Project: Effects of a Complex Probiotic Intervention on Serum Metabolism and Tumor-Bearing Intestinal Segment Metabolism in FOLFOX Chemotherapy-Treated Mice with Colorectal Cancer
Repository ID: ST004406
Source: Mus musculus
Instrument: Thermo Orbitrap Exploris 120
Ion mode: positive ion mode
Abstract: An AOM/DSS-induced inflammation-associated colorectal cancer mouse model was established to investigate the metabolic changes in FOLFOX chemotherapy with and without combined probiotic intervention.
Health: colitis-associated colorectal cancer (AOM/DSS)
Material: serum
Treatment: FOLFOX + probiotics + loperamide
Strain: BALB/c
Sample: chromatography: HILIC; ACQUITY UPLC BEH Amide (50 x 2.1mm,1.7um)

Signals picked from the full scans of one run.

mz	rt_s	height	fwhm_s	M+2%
254.983	199	1.1e6	7	-
666.986	199	9.8e5	3	-
463.015	199	6.1e5	3	-
87.332	199	5.8e5	4	-
517.986	199	5.4e5	5	-
96.332	199	1.9e6	3	-
748.990	199	1.6e6	3	-
707.988	199	1.2e6	3	-
418.988	199	1.1e6	6	-
664.998	199	9.9e5	5	-
486.488	199	9.9e5	5	-
829.004	199	9.3e5	3	-
500.992	199	8.6e5	5	-
82.664	199	8.2e5	5	-
1124.684	199	8.0e5	3	-
539.022	199	5.4e5	6	-
1085.650	199	4.9e5	3	-
102.781	200	3.6e6	4	-
638.514	200	3.5e6	4	-
1142.514	200	3.5e6	3	-
1072.491	200	3.3e6	4	-
1130.534	200	3.2e6	3	-
1113.491	200	3.2e6	4	-
1171.536	200	2.8e6	4	-
111.892	200	2.2e6	3	-
1183.515	200	2.1e6	4	-
72.222	200	1.9e6	4	-
75.558	200	1.9e6	4	-
597.512	200	1.7e6	3	-
76.777	200	1.6e6	4	-
84.669	200	1.6e6	4	-
81.333	200	1.4e6	4	-
105.443	200	1.4e6	5	-
85.889	200	1.3e6	4	-
584.983	200	1.3e6	4	-
93.781	200	1.2e6	3	-
543.982	200	1.1e6	3	-
747.002	200	1.1e6	5	-
80.002	200	1.0e6	3	-
95.000	200	1.0e6	3	-
